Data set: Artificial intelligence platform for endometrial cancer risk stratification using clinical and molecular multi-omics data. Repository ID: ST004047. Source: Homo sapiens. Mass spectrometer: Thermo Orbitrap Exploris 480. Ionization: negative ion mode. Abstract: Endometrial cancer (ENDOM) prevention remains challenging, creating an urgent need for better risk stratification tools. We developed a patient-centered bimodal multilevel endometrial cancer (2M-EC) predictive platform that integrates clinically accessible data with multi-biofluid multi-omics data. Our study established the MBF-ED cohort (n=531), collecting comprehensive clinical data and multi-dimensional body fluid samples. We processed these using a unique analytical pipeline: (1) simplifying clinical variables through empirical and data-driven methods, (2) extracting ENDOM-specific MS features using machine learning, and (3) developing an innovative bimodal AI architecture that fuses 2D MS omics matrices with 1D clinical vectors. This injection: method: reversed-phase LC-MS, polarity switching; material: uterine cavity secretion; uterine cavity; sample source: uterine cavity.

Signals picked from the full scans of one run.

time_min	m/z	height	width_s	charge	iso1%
0.05	78.959	1.0e6	19	-	-
0.07	291.083	3.7e5	3	-	-
0.18	74.025	5.8e5	21	-	-
0.18	115.921	4.8e5	5	-	-
0.22	121.029	4.2e5	30	-	-
0.30	101.061	4.2e5	6	-	-
0.39	101.061	4.3e5	12	-	-
0.45	115.921	4.7e5	13	-	-
0.57	318.995	1.1e6	3	-	-
0.57	343.037	1.1e6	3	1	37
0.57	301.027	9.6e5	3	1	34
0.57	176.981	8.3e5	3	1	10
0.57	359.015	7.7e5	3	1	20
0.57	194.982	7.5e5	3	-	-
0.57	254.948	4.8e5	2	-	-
0.57	187.010	4.5e5	4	-	-
0.57	332.977	4.1e5	2	-	-
0.57	161.010	3.7e5	3	-	-
0.59	400.998	1.3e6	3	1	22
0.59	507.043	5.0e5	3	-	-
0.59	504.982	4.6e5	3	-	-
0.59	325.017	4.3e5	4	-	-
0.60	483.003	7.0e5	4	1	38
0.60	407.020	6.7e5	4	-	-
0.60	435.966	5.8e5	3	-	-
0.60	73.029	5.3e5	34	-	-
0.60	586.985	5.0e5	3	-	-
0.60	489.023	4.3e5	3	-	-
0.60	353.963	3.7e5	4	-	-
0.61	529.037	3.4e6	4	1	28
0.61	611.040	2.2e6	5	1	35
0.61	478.984	1.6e6	5	-	-
0.61	693.043	1.6e6	4	1	33
0.61	709.018	1.4e6	4	1	27
0.61	775.046	1.4e6	4	1	32
0.61	857.049	7.7e5	3	1	44
0.61	619.019	6.8e5	4	-	-
0.61	347.011	6.2e5	4	-	-
0.61	757.026	5.2e5	3	-	-
0.61	560.987	5.1e5	4	-	-
0.61	1034.977	3.9e5	3	-	-
0.62	545.013	1.4e6	4	1	21
0.62	791.020	1.0e6	4	1	31
0.62	873.024	9.1e5	3	1	27
0.62	455.013	7.6e5	4	-	-
0.62	593.020	7.3e5	4	-	-
0.62	675.023	6.1e5	4	-	-
0.62	287.110	6.0e5	4	-	-
0.62	642.991	5.7e5	4	-	-
0.62	806.995	5.2e5	3	-	-
0.62	955.027	4.3e5	3	-	-
0.62	939.053	4.2e5	3	-	-
0.63	910.991	3.5e6	3	1	24
0.63	1059.024	3.5e6	3	1	26
0.63	463.010	3.2e6	5	1	22
0.63	1043.049	2.1e6	3	1	38
0.63	1141.027	1.9e6	3	1	35
0.63	1074.998	1.9e6	3	1	29
0.63	70.338	1.7e6	3	-	-
0.63	627.016	1.3e6	4	1	24
0.63	1125.053	1.2e6	3	-	-
0.63	844.962	1.2e6	3	-	-
0.63	801.122	1.1e6	3	1	22
0.63	1157.000	1.1e6	3	-	-
0.63	79.449	1.1e6	3	-	-
0.63	817.096	1.1e6	3	-	-
0.63	537.016	9.7e5	4	-	-
0.63	926.965	9.3e5	3	-	-
0.63	81.224	8.0e5	3	-	-
0.63	291.007	8.0e5	5	-	-
0.63	511.017	7.5e5	4	-	-
0.63	1008.968	7.5e5	3	-	-
0.63	701.022	5.4e5	4	-	-
0.63	883.124	5.3e5	3	-	-
0.63	88.561	5.1e5	3	-	-
0.63	724.994	5.0e5	4	-	-
0.63	90.336	4.4e5	3	-	-
0.63	1198.979	3.9e5	3	-	-
0.63	888.999	3.8e5	3	-	-
0.64	145.098	3.6e6	5	-	-
0.64	992.995	3.1e6	3	1	25
0.64	473.110	3.0e6	3	1	14
0.64	213.086	2.6e6	5	-	-
0.64	156.991	2.6e6	5	-	-
0.64	500.977	2.6e6	4	1	16
0.64	391.107	2.3e6	5	-	-
0.64	555.113	1.9e6	4	1	21
0.64	131.083	1.7e6	10	-	-
0.64	719.119	1.6e6	3	1	25
0.64	637.116	1.6e6	3	1	23
0.64	762.959	1.5e6	3	-	-
0.64	418.974	1.5e6	3	1	18
0.64	127.001	1.2e6	6	-	-
0.64	373.010	1.1e6	5	-	-
0.64	680.956	1.1e6	3	-	-
0.64	72.113	1.1e6	3	-	-
0.64	653.090	1.0e6	3	-	-
0.64	459.095	1.0e6	4	-	-
0.64	377.092	9.6e5	3	-	-
0.64	309.104	9.2e5	5	-	-
